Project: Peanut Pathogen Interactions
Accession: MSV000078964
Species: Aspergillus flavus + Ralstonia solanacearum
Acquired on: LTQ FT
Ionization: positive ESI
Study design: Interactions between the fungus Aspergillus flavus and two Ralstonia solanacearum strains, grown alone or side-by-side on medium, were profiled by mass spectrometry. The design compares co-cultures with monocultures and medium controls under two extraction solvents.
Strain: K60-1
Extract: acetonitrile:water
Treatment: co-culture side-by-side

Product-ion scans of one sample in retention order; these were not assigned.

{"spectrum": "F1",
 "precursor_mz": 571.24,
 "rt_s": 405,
 "mz": [408.102, 553.171, 552.327, 554.227, 561.856, 527.309, 380.188, 526.415, 534.205],
 "relInt": [1000, 393, 233, 75, 46, 44, 37, 34, 33]}

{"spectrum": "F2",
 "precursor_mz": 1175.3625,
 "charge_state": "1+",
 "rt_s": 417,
 "mz": [1115.219, 1013.221, 1116.209, 851.224, 995.245, 1014.230, 833.234, 689.210, 671.181, 852.222, 996.227, 834.301, 509.165, 1055.253, 1157.220, 690.199, 672.207, 953.281],
 "relInt": [1000, 711, 550, 492, 368, 326, 315, 246, 233, 195, 191, 129, 119, 81, 80, 75, 70, 65]}

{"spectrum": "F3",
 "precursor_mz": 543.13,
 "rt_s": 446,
 "mz": [347.051, 525.134, 381.071, 524.291, 507.206, 363.149, 218.955, 533.375, 483.175, 365.096, 481.246, 498.239, 427.214, 396.323, 506.012, 413.121, 423.296],
 "relInt": [1000, 801, 561, 252, 125, 87, 83, 68, 63, 59, 59, 40, 39, 37, 36, 34, 31]}

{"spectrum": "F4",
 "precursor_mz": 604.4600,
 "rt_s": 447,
 "mz": [586.253, 585.261, 353.172, 587.327, 559.514, 514.746, 560.343, 524.111, 375.254, 505.344, 558.219, 568.601, 456.861, 489.205, 561.119, 442.199, 522.443, 443.149],
 "relInt": [1000, 522, 499, 381, 347, 255, 242, 176, 174, 162, 160, 157, 151, 150, 142, 139, 138, 138]}

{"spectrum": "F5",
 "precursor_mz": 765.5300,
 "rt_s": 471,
 "mz": [747.075, 721.189, 748.132, 756.142, 735.295, 603.187, 650.039, 635.073, 537.235, 665.616, 720.475, 441.102, 645.112, 705.041, 623.034, 689.514, 652.385, 729.901],
 "relInt": [1000, 356, 320, 282, 250, 230, 228, 221, 200, 182, 180, 156, 148, 146, 139, 136, 134, 133]}

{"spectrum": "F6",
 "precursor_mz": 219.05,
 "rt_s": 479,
 "mz": [201.044, 158.988, 173.001, 142.972, 176.896, 210.027, 191.072, 175.052, 203.107, 176.057, 202.104, 147.988, 128.996, 200.080, 129.960, 182.991, 146.883, 161.063],
 "relInt": [1000, 973, 859, 411, 263, 184, 181, 132, 127, 106, 88, 82, 76, 68, 65, 51, 48, 47]}

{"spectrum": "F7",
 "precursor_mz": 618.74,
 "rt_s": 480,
 "mz": [600.139, 601.234, 574.261, 609.048, 503.226, 575.195, 582.133, 396.986, 535.354, 472.184, 422.118, 477.065, 528.567, 456.198, 557.431, 595.843, 558.324, 527.651],
 "relInt": [1000, 805, 264, 229, 213, 207, 197, 181, 127, 116, 112, 110, 102, 102, 101, 99, 98, 94]}

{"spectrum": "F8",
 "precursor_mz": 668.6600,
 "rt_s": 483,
 "mz": [650.307, 651.132, 649.381, 506.952, 527.118, 587.335, 407.120, 588.238, 609.308, 549.103, 569.270, 579.106, 498.314, 425.132, 425.955, 607.852, 344.254, 505.681],
 "relInt": [1000, 788, 728, 708, 646, 436, 420, 393, 371, 295, 292, 291, 227, 225, 215, 210, 191, 186]}

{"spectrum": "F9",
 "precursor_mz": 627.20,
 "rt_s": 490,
 "mz": [608.205, 609.168, 591.268, 512.277, 511.193, 569.430, 567.048, 617.232, 582.294, 475.071, 581.615, 480.240, 539.000, 529.268, 583.259, 610.163, 465.088, 589.985],
 "relInt": [1000, 658, 477, 457, 292, 219, 211, 195, 185, 181, 164, 162, 136, 135, 135, 119, 118, 114]}

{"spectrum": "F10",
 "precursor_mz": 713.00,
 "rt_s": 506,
 "mz": [694.209, 695.303, 550.920, 597.332, 593.017, 639.487, 652.165, 509.130, 653.124, 613.252, 696.279, 632.412, 533.257, 666.582, 527.240, 479.298, 556.762, 668.214],
 "relInt": [1000, 516, 305, 236, 221, 149, 149, 141, 126, 125, 122, 119, 116, 115, 103, 101, 98, 97]}

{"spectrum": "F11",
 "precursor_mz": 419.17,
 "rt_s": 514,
 "mz": [401.129, 400.322, 402.139, 383.065, 375.188, 240.934, 272.071, 304.162, 290.066, 359.189, 305.126, 303.134, 373.029, 286.231, 374.139, 287.225, 361.254, 320.364],
 "relInt": [1000, 636, 241, 207, 173, 170, 140, 138, 113, 110, 107, 104, 102, 96, 86, 79, 76, 76]}

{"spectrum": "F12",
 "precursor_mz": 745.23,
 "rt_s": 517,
 "mz": [527.182, 726.323, 727.211, 701.301, 700.179, 583.236, 629.307, 684.383, 671.104, 403.220, 714.504, 582.535, 625.252, 516.212, 639.075, 715.287, 614.321, 612.404],
 "relInt": [1000, 470, 377, 231, 213, 150, 128, 118, 103, 92, 76, 76, 71, 66, 58, 58, 55, 54]}

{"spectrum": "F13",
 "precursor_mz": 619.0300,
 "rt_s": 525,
 "mz": [601.094, 600.160, 602.089, 575.225, 490.098, 574.160, 439.149, 609.653, 472.126, 489.165, 583.096, 456.087, 558.875, 504.278, 499.119, 590.401, 505.261, 537.103],
 "relInt": [1000, 850, 170, 169, 142, 129, 117, 106, 106, 101, 101, 100, 100, 96, 89, 87, 82, 81]}

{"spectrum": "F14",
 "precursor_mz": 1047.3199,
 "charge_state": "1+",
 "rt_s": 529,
 "mz": [1028.236, 1029.329, 884.205, 1004.146, 865.369, 1002.278, 866.551, 967.127, 722.489, 885.182, 1010.008, 1030.187, 997.830, 542.209, 964.715, 851.014, 697.080, 949.816],
 "relInt": [1000, 574, 291, 200, 188, 152, 151, 131, 112, 110, 104, 103, 97, 93, 91, 90, 89, 88]}

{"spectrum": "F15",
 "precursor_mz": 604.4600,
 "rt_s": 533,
 "mz": [586.260, 585.417, 353.154, 587.145, 594.560, 559.301, 489.290, 524.230, 560.194, 475.266, 515.139, 457.232, 434.130, 433.213, 488.419, 505.355, 507.277, 441.927],
 "relInt": [1000, 893, 727, 330, 263, 251, 235, 190, 187, 186, 183, 174, 161, 156, 154, 151, 149, 149]}

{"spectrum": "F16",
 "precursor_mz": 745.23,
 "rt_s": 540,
 "mz": [527.146, 727.246, 726.237, 583.054, 735.828, 429.150, 701.286, 509.392, 629.180, 403.073, 700.293, 549.063, 598.480, 241.060, 682.139, 671.201],
 "relInt": [1000, 213, 194, 99, 85, 85, 76, 62, 51, 50, 50, 42, 36, 35, 35, 33]}

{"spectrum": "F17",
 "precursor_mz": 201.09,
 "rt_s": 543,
 "mz": [183.129, 128.940, 144.961, 157.035, 154.936, 184.111, 192.088, 147.003, 110.992, 173.078, 175.040, 159.103, 162.953, 142.888, 192.815, 153.108, 169.152, 130.079],
 "relInt": [1000, 917, 479, 349, 232, 224, 157, 145, 144, 141, 110, 100, 100, 87, 63, 43, 42, 41]}

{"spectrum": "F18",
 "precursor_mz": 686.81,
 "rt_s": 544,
 "mz": [434.115, 668.169, 669.260, 515.341, 525.257, 627.263, 509.184, 353.269, 507.154, 605.331, 524.436, 434.878, 596.244, 553.509, 588.981, 599.110, 656.448, 566.208],
 "relInt": [1000, 733, 656, 601, 564, 564, 411, 363, 333, 267, 234, 182, 179, 160, 151, 149, 142, 132]}

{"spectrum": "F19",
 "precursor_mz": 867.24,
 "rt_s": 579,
 "mz": [849.176, 807.168, 705.112, 671.149, 848.496, 543.080, 687.203, 527.247, 528.195, 509.178, 709.253, 738.337, 525.004, 806.475, 747.062, 689.177, 761.263, 808.120],
 "relInt": [1000, 729, 498, 294, 275, 158, 157, 96, 92, 60, 57, 50, 48, 40, 39, 35, 34, 30]}

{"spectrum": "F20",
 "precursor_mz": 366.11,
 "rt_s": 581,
 "mz": [305.051, 202.975, 347.062, 275.029, 306.021, 348.106, 244.988, 204.001, 185.041, 335.102],
 "relInt": [1000, 634, 568, 230, 143, 93, 48, 46, 39, 33]}

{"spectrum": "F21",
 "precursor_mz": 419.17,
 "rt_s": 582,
 "mz": [401.167, 400.312, 409.477, 402.165, 383.040, 375.118, 241.034, 272.117, 410.310, 373.051, 359.170, 290.095, 305.095, 304.112, 286.131, 303.104, 388.861, 257.153],
 "relInt": [1000, 657, 282, 226, 189, 188, 151, 149, 136, 123, 117, 106, 96, 95, 89, 88, 78, 76]}

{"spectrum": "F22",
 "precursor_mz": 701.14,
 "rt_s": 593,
 "mz": [498.183, 682.290, 683.476, 641.090, 554.268, 569.299, 572.291, 526.233, 665.449, 656.354, 551.192, 657.338, 553.488, 639.354, 613.129, 440.181, 664.317, 479.141],
 "relInt": [1000, 825, 818, 380, 360, 224, 202, 202, 164, 160, 148, 128, 126, 122, 95, 91, 89, 88]}

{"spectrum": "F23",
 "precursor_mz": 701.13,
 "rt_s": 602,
 "mz": [682.291, 683.257, 498.153, 569.211, 641.254, 554.111, 657.394, 585.210, 538.485, 571.650, 656.340, 639.432, 551.266, 603.214, 525.866, 664.661, 459.442, 421.969],
 "relInt": [1000, 998, 958, 587, 404, 396, 377, 285, 210, 209, 206, 172, 171, 166, 157, 156, 129, 129]}

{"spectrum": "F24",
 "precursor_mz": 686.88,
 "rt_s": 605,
 "mz": [434.081, 525.103, 669.162, 507.098, 668.279, 627.220, 605.215, 509.287, 353.061, 524.362, 365.297, 434.788, 347.114, 596.272, 515.369, 272.171, 527.153, 571.270],
 "relInt": [1000, 685, 478, 468, 465, 369, 344, 247, 239, 225, 161, 153, 150, 124, 122, 120, 115, 115]}
